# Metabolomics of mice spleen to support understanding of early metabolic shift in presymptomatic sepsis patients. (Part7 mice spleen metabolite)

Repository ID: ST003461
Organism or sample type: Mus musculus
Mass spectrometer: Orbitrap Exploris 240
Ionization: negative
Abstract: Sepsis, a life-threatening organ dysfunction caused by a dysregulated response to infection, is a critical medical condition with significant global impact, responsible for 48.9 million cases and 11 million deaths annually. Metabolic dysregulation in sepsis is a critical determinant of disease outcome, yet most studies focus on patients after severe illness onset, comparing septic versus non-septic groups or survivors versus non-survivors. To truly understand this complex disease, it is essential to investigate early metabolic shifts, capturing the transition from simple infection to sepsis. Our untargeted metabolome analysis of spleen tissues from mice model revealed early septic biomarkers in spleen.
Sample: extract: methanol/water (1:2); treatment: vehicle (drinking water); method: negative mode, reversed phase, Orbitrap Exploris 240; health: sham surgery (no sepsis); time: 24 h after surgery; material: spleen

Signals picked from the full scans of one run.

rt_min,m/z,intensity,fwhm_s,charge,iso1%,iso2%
6.67,381.135,6.5e4,3,-,-,-
6.67,441.236,6.2e4,3,-,-,-
6.67,645.420,6.1e4,4,-,-,-
6.67,417.112,5.3e4,3,-,-,-
6.67,574.265,5.2e4,3,-,-,-
6.68,954.803,1.9e5,3,3,168,-
6.68,344.183,8.7e4,7,-,-,-
6.68,883.936,7.4e4,3,-,-,-
6.69,378.065,3.3e5,3,-,-,-
6.69,487.351,1.7e5,2,-,-,-
6.69,916.459,1.2e5,3,3,140,-
6.69,368.036,1.1e5,3,-,-,-
6.69,380.062,1.0e5,3,-,-,-
6.70,330.204,4.1e5,3,-,-,-
6.70,440.035,3.3e5,3,-,-,-
6.70,364.188,2.8e5,3,1,15,-
6.70,444.197,2.1e5,3,-,-,-
6.70,430.006,1.9e5,3,-,-,-
6.70,409.106,1.3e5,3,-,-,-
6.70,478.181,7.7e4,3,-,-,-
6.71,835.397,8.7e4,2,-,-,-
6.71,92.920,8.7e4,60,-,-,-
6.72,580.772,9.1e4,2,2,61,-
6.72,427.256,6.5e4,3,-,-,-
6.74,125.873,3.7e5,5,-,-,-
6.74,405.251,2.2e5,3,1,23,-
6.74,316.167,2.1e5,3,-,-,-
6.74,490.182,1.1e5,3,-,-,-
6.74,371.230,6.8e4,3,-,-,-
6.74,238.858,5.9e4,10,-,-,-
6.74,341.935,5.9e4,5,-,-,-
6.74,412.165,5.8e4,3,-,-,-
6.74,350.172,5.6e4,5,-,-,-
6.74,260.096,5.4e4,2,-,-,-
6.75,121.029,1.5e5,4,-,-,-
6.75,227.104,1.0e5,3,-,-,-
6.75,452.238,1.0e5,3,-,-,-
6.75,327.118,7.5e4,3,-,-,-
6.75,374.222,7.5e4,3,-,-,-
6.75,545.253,6.7e4,3,-,-,-
6.75,359.055,6.6e4,3,-,-,-
6.75,300.136,5.8e4,4,-,-,-
6.75,158.082,5.3e4,3,-,-,-
6.76,243.135,2.8e5,3,-,-,-
6.76,320.162,1.4e5,3,-,-,-
6.76,492.197,1.4e5,3,-,-,-
6.76,357.128,1.0e5,3,-,-,-
6.76,334.177,9.5e4,3,-,-,-
6.76,219.845,9.1e4,17,-,-,-
6.76,207.012,9.1e4,3,-,-,-
6.76,401.241,8.6e4,5,-,-,-
6.76,275.106,6.9e4,3,-,-,-
6.77,412.050,3.6e5,3,-,-,-
6.77,126.881,2.5e5,59,-,-,-
6.77,660.279,1.9e5,3,1,38,-
6.77,399.261,1.9e5,3,-,-,-
6.77,183.848,1.6e5,10,-,-,-
6.77,138.907,1.2e5,64,-,-,-
6.77,402.021,9.6e4,5,-,-,-
6.77,372.214,9.1e4,3,-,-,-
6.77,308.864,5.9e4,68,-,-,-
6.77,403.027,5.4e4,4,-,-,-
6.78,229.874,1.6e5,35,-,-,-
6.78,307.130,1.6e5,3,-,-,-
6.78,157.872,1.2e5,43,-,-,-
6.78,143.935,7.5e4,20,-,-,-
6.78,170.833,6.4e4,10,-,-,-
6.78,305.118,6.2e4,4,-,-,-
6.78,221.843,6.0e4,9,-,-,-
6.78,197.902,6.0e4,38,-,-,-
6.78,207.976,5.4e4,10,-,-,-
6.79,127.870,2.8e5,9,-,-,-
6.79,513.255,2.6e5,4,1,22,-
6.79,344.219,9.1e4,4,-,-,-
6.79,462.258,8.4e4,3,-,-,-
6.79,331.141,7.2e4,3,-,-,-
6.79,136.863,5.8e4,17,-,-,-
6.79,133.907,5.7e4,21,-,-,-
6.79,129.867,5.2e4,7,-,-,-
6.80,160.842,2.8e5,17,-,-,-
6.80,132.868,1.6e5,42,-,-,-
6.80,128.878,1.6e5,56,-,-,-
6.80,134.865,1.3e5,43,-,-,-
6.80,243.890,1.2e5,42,-,-,-
6.80,185.845,1.2e5,17,-,-,-
6.80,435.238,1.1e5,3,-,-,-
6.80,164.836,1.0e5,9,-,-,-
6.80,187.861,9.6e4,16,-,-,-
6.80,189.858,6.3e4,10,-,-,-
6.80,383.230,5.6e4,5,-,-,-
6.80,163.847,5.1e4,9,-,-,-
6.81,316.167,4.2e5,3,1,16,-
6.81,442.217,3.7e5,3,1,16,-
6.81,293.114,2.4e5,3,-,-,-
6.81,172.868,1.6e5,40,-,-,-
6.81,231.871,6.3e4,21,-,-,-
6.81,233.861,6.2e4,9,-,-,-
6.81,391.220,5.6e4,3,-,-,-
6.81,392.219,5.5e4,3,-,-,-
6.81,209.834,5.1e4,9,-,-,-
6.82,348.157,6.7e4,3,-,-,-
6.82,545.223,6.3e4,3,-,-,-
6.83,314.209,4.3e5,3,1,18,-
6.83,330.204,2.7e5,3,1,16,-
6.83,428.202,1.8e5,3,-,-,-
6.83,367.052,1.6e5,3,-,-,-
6.83,357.214,1.4e5,7,1,26,-
6.83,903.496,9.1e4,3,-,-,-
6.83,377.041,7.1e4,3,-,-,-
6.83,444.197,6.8e4,4,-,-,-
6.83,563.125,6.6e4,3,-,-,-
6.83,531.186,6.2e4,3,-,-,-
6.83,271.065,5.8e4,3,-,-,-
6.85,644.207,4.4e5,3,-,-,-
6.85,377.081,3.5e5,3,1,18,47
6.85,345.143,3.4e5,3,1,20,-
6.85,406.084,2.0e5,3,-,-,-
6.85,420.083,1.6e5,3,-,-,-
6.85,372.214,1.5e5,7,1,16,-
6.85,435.056,1.4e5,3,1,29,-
6.85,413.131,1.4e5,3,-,-,-
6.85,418.084,1.3e5,3,-,-,-
6.85,313.132,1.2e5,3,-,-,-
6.85,490.066,1.2e5,3,-,-,-
6.85,445.068,1.2e5,3,-,-,-
6.85,563.194,1.1e5,3,-,-,-
6.85,410.054,1.1e5,3,-,-,-
6.85,523.011,1.1e5,3,-,-,-
6.85,425.027,8.9e4,3,-,-,-
6.85,376.073,8.7e4,3,-,-,-
6.85,331.036,8.0e4,3,-,-,-
6.85,513.056,7.5e4,3,-,-,-
6.85,393.125,7.5e4,3,-,-,-
6.85,407.113,6.2e4,3,-,-,-
6.85,366.044,5.8e4,3,-,-,-
6.85,480.037,5.7e4,3,-,-,-
6.86,614.239,3.3e5,3,-,-,-
6.86,300.193,2.9e5,3,-,-,-
6.86,641.259,2.6e5,3,-,-,-
6.86,498.342,2.2e5,3,-,-,-
6.86,578.262,1.8e5,3,-,-,-
6.86,673.314,1.7e5,3,-,-,-
6.86,637.245,1.5e5,3,-,-,-
6.86,570.221,1.2e5,3,-,-,-
6.86,616.237,1.2e5,2,-,-,-
6.86,723.185,9.1e4,3,-,-,-
6.86,236.979,8.9e4,4,-,-,-
6.87,692.256,3.7e5,3,1,37,-
6.87,937.458,2.2e5,3,1,62,-
6.87,340.224,1.6e5,3,-,-,-
6.87,713.157,7.1e4,3,-,-,-
6.89,170.871,2.3e5,48,-,-,-
6.89,350.151,1.6e5,3,-,-,-
6.89,673.819,1.3e5,5,2,75,-
6.89,844.445,1.0e5,3,2,66,-
6.90,125.873,4.4e5,13,-,-,-
6.90,545.252,3.7e5,3,1,30,-
6.90,357.128,2.2e5,3,-,-,-
6.90,289.141,1.9e5,3,-,-,-
6.90,243.135,1.0e5,4,-,-,-
6.90,405.251,5.1e4,3,-,-,-
6.91,562.268,2.8e5,3,1,36,-
6.91,271.929,6.5e4,44,-,-,-
6.91,488.066,6.2e4,3,-,-,-
6.91,888.474,5.6e4,2,-,-,-
6.92,456.063,1.9e5,3,1,26,-
6.92,446.034,1.4e5,3,-,-,-
6.93,461.089,1.1e5,3,-,-,-
6.93,348.193,1.0e5,3,-,-,-
6.93,358.198,9.2e4,4,-,-,-
6.93,430.160,9.2e4,3,-,-,-
6.93,723.336,7.8e4,3,1,40,-
6.93,451.060,6.7e4,3,-,-,-
6.95,274.166,7.2e4,3,-,-,-
6.95,522.050,6.3e4,3,-,-,-
6.96,748.847,2.8e5,5,2,89,-
6.96,384.175,2.1e5,3,-,-,-
6.96,333.178,8.8e4,3,-,-,-
6.96,378.203,5.8e4,3,-,-,-
6.96,306.159,5.8e4,3,-,-,-
6.97,449.254,2.9e5,3,-,-,-
6.97,494.154,8.0e4,3,-,-,-
6.97,514.325,5.9e4,5,-,-,-
6.98,272.162,2.4e5,3,-,-,-
6.98,476.273,2.3e5,3,-,-,-
6.98,459.283,1.8e5,3,-,-,-
6.98,386.155,1.8e5,3,-,-,-
6.98,413.277,1.4e5,3,-,-,-
6.98,390.019,8.7e4,3,-,-,-
6.98,359.089,8.5e4,3,-,-,-
6.98,819.323,8.5e4,4,2,74,-
6.98,379.990,5.5e4,3,-,-,-
6.99,588.344,2.8e5,3,1,24,-
6.99,498.330,2.3e5,3,-,-,-
6.99,612.323,8.2e4,3,-,-,-
6.99,471.207,6.9e4,4,-,-,-
7.00,171.066,3.6e5,3,1,8,-
7.00,410.227,2.2e5,3,-,-,-
7.00,442.165,1.8e5,3,-,-,-
7.00,401.223,1.6e5,3,-,-,-
7.00,441.157,1.4e5,3,-,-,-
7.00,431.128,1.4e5,3,-,-,-
7.00,468.113,1.2e5,3,-,-,-
7.00,478.215,1.2e5,3,1,31,-
7.00,432.135,1.1e5,3,-,-,-
7.00,471.168,9.6e4,3,-,-,-
7.00,395.151,9.4e4,3,-,-,-
7.00,487.162,8.9e4,3,-,-,-
7.00,334.178,8.3e4,3,-,-,-
7.00,199.043,7.8e4,3,-,-,-
7.00,510.153,6.0e4,3,-,-,-
7.00,196.025,6.0e4,3,-,-,-
7.00,488.169,5.9e4,3,-,-,-
7.00,398.159,5.8e4,3,-,-,-
7.00,427.217,5.7e4,2,-,-,-
7.00,127.076,5.3e4,4,-,-,-
7.01,872.956,2.9e5,3,2,111,-
7.01,350.151,1.9e5,3,-,-,-
7.01,799.370,5.1e4,3,-,-,-
7.02,244.985,2.4e5,4,-,-,-
7.02,180.989,1.3e5,4,-,-,-
7.02,137.024,8.3e4,3,-,-,-
7.02,257.151,6.0e4,5,-,-,-
7.03,376.224,1.8e5,3,1,21,-
7.03,734.851,1.2e5,4,2,107,-
7.03,458.213,7.7e4,3,-,-,-
7.03,490.217,5.6e4,3,-,-,-
7.04,274.112,3.1e5,3,1,11,-
7.04,374.210,7.6e4,3,-,-,-
7.04,591.208,5.7e4,3,-,-,-
7.04,241.054,5.1e4,3,-,-,-
7.06,557.331,1.7e5,3,-,-,-
7.06,157.087,6.1e4,3,-,-,-
7.06,334.036,5.5e4,3,-,-,-
7.06,273.146,5.4e4,3,-,-,-
7.08,182.989,7.4e4,8,-,-,-
7.08,487.306,6.5e4,3,-,-,-
7.08,217.108,6.4e4,3,-,-,-
7.08,285.080,6.4e4,3,-,-,-
7.08,879.964,5.8e4,3,2,89,-
7.08,565.322,5.5e4,3,-,-,-
7.09,441.308,2.3e5,3,-,-,-
7.09,356.255,1.5e5,5,1,18,-
7.09,596.292,1.4e5,3,1,31,-
7.09,555.302,8.8e4,3,-,-,-
7.09,470.249,8.3e4,5,-,-,-
7.09,255.087,8.0e4,3,-,-,-
7.09,545.295,7.8e4,4,-,-,-
7.09,541.283,5.7e4,4,-,-,-
7.09,304.025,5.2e4,4,-,-,-
7.10,230.986,1.1e5,3,-,-,-
7.10,690.276,6.6e4,3,-,-,-
7.10,518.276,5.5e4,3,-,-,-
7.11,261.134,2.0e5,3,-,-,-
7.11,227.093,1.8e5,3,-,-,-
7.11,702.348,1.2e5,3,-,-,-
7.11,271.166,1.2e5,3,-,-,-
7.12,388.245,6.0e4,3,-,-,-
7.13,279.081,9.2e4,3,-,-,-
7.16,372.214,2.7e5,3,-,-,-
7.16,486.207,1.4e5,3,-,-,-
7.16,253.919,1.4e5,44,-,-,-
7.18,376.224,1.3e5,3,-,-,-
7.18,303.913,5.9e4,41,-,-,-
7.19,127.870,3.1e5,22,-,-,-
7.19,239.093,2.3e5,3,-,-,-
7.19,213.915,1.5e5,25,-,-,-
7.19,205.840,1.3e5,13,-,-,-
7.19,142.914,9.8e4,19,-,-,-
7.19,219.863,5.8e4,23,-,-,-
7.19,398.191,5.5e4,3,-,-,-
7.20,137.899,3.1e5,44,-,-,-
7.20,201.889,1.2e5,22,-,-,-
7.20,133.907,6.1e4,10,-,-,-
7.20,163.847,5.3e4,11,-,-,-
7.21,217.866,3.3e5,22,-,-,-
7.21,155.874,2.0e5,33,-,-,-
7.21,207.837,1.2e5,19,-,-,-
7.21,223.902,5.6e4,44,-,-,-
7.21,161.850,5.4e4,14,-,-,-
7.22,224.895,1.1e5,20,-,-,-
7.22,148.879,1.0e5,20,-,-,-
7.22,238.875,8.8e4,21,-,-,-
7.22,203.886,7.8e4,22,-,-,-
7.22,157.899,6.5e4,19,-,-,-
7.23,807.900,6.0e4,3,2,104,-
7.23,91.912,5.2e4,20,-,-,-
7.23,102.934,5.1e4,9,-,-,-
7.24,211.098,2.2e5,4,-,-,-
7.24,183.005,1.6e5,3,-,-,-
7.24,185.082,1.1e5,5,-,-,-
7.25,390.240,8.6e4,3,-,-,-
7.25,243.124,7.0e4,4,-,-,-
7.26,299.935,2.6e5,3,-,-,-
7.26,301.932,1.1e5,3,-,-,-
7.26,249.032,6.8e4,3,-,-,-
7.28,270.020,1.1e5,2,-,-,-
7.29,339.956,3.3e5,3,1,16,-
7.29,223.028,3.1e5,3,-,-,-
7.29,332.020,1.6e5,3,-,-,-
7.29,125.097,1.4e5,3,-,-,-
7.29,329.927,1.3e5,3,-,-,-
7.29,241.039,1.0e5,3,-,-,-
7.29,209.080,9.8e4,3,-,-,-
7.29,321.991,8.8e4,3,-,-,-
7.29,287.023,7.6e4,3,-,-,-
7.29,299.096,5.5e4,3,-,-,-
7.30,287.107,1.2e5,3,-,-,-
7.30,241.119,6.9e4,3,-,-,-
7.30,102.934,5.5e4,4,-,-,-
7.31,202.091,6.1e4,3,-,-,-
7.32,348.051,2.0e5,3,-,-,-
7.32,338.023,1.6e5,3,-,-,-
7.32,362.031,6.0e4,3,-,-,-
7.32,255.070,5.3e4,3,-,-,-
7.32,340.019,5.1e4,3,-,-,-
7.33,356.255,1.4e5,3,-,-,-
7.33,402.261,1.3e5,3,-,-,-
7.33,392.232,1.2e5,3,-,-,-
7.33,470.249,1.1e5,3,-,-,-
7.34,145.087,6.5e4,3,-,-,-
7.35,332.183,9.4e4,3,-,-,-
7.35,303.145,5.6e4,3,-,-,-
7.37,214.145,1.5e5,3,-,-,-
7.39,334.190,4.2e5,3,1,16,30
7.39,298.214,3.9e5,3,1,15,-
7.39,253.192,2.4e5,3,-,-,-
7.39,357.197,1.4e5,3,-,-,-
7.39,255.062,1.0e5,3,-,-,-
7.40,688.426,4.0e5,3,1,39,-
7.40,684.413,2.4e5,3,1,42,-
7.40,236.096,2.3e5,3,-,-,-
7.40,385.961,2.2e5,3,-,-,-
7.40,241.039,8.4e4,3,-,-,-
7.41,671.436,4.4e5,3,1,39,-
7.41,661.407,4.3e5,3,1,39,35
7.41,223.028,3.0e5,3,-,-,-
7.41,287.198,2.7e5,3,-,-,-
7.42,501.330,4.4e5,3,1,26,-
7.42,569.317,4.4e5,3,-,-,-
7.42,491.301,3.4e5,3,1,26,28
7.42,455.324,2.6e5,3,1,31,-
7.42,518.320,2.3e5,3,1,35,-
7.42,185.082,1.1e5,4,-,-,-
7.43,309.101,3.9e5,3,1,10,-
7.43,554.393,3.5e5,3,1,37,-
7.43,210.077,7.4e4,3,-,-,-
7.44,251.129,6.2e4,3,-,-,-
7.45,102.949,2.9e5,3,-,-,-
7.45,299.027,1.6e5,4,1,23,12
7.47,570.321,1.4e5,3,-,-,-
7.47,514.307,8.8e4,3,-,-,-
7.47,386.230,5.4e4,3,-,-,-
7.49,102.949,2.9e5,5,-,-,-
7.49,159.103,7.4e4,3,-,-,-
7.50,201.113,4.1e5,3,-,-,-
7.50,165.979,1.9e5,3,-,-,-
7.51,168.103,8.4e4,3,-,-,-
7.51,102.934,5.9e4,9,-,-,-
7.53,231.103,2.3e5,3,-,-,-
7.54,144.962,1.0e5,3,-,-,-
7.54,185.118,7.9e4,5,-,-,-
7.54,269.085,6.7e4,3,-,-,-
7.55,228.160,2.4e5,3,-,-,-
7.55,188.951,1.5e5,3,-,-,-
7.55,190.949,9.6e4,3,-,-,-
7.55,294.065,6.3e4,3,-,-,-
7.57,417.213,7.5e4,3,-,-,-
7.59,250.976,2.7e5,3,-,-,-
7.59,134.987,1.3e5,3,-,-,-
7.59,152.035,8.7e4,3,-,-,-
7.59,345.155,8.2e4,3,-,-,-
7.59,384.861,7.3e4,100,-,-,-
7.59,287.150,5.2e4,5,-,-,-
7.61,102.949,3.1e5,5,-,-,-
7.61,159.103,5.1e4,3,-,-,-
7.63,309.102,3.1e5,3,-,-,-
7.63,133.907,6.0e4,12,-,-,-
7.64,221.082,9.0e4,3,-,-,-
7.65,682.402,2.0e5,3,1,39,-
7.65,631.404,1.5e5,3,-,-,-
7.65,604.385,1.2e5,3,-,-,-
7.65,614.414,1.1e5,3,-,-,-
7.65,568.408,9.1e4,3,-,-,-
7.65,627.392,8.6e4,3,-,-,-
7.67,299.198,2.6e5,3,-,-,-
7.67,413.192,6.3e4,3,-,-,-
7.68,215.129,3.4e5,3,1,9,-
7.68,431.229,1.5e5,3,1,24,-
7.70,329.086,1.0e5,3,-,-,-
7.72,199.134,1.2e5,3,-,-,-
7.72,173.118,1.0e5,3,-,-,-
7.72,377.070,9.5e4,3,-,-,-
7.72,101.981,5.3e4,79,-,-,-
7.73,297.047,3.8e5,3,-,-,-
7.73,387.099,2.0e5,3,-,-,-
7.73,316.948,1.0e5,84,-,-,-
7.73,298.047,9.2e4,5,-,-,-
7.73,405.943,9.0e4,3,-,-,-
7.73,423.075,6.1e4,3,-,-,-
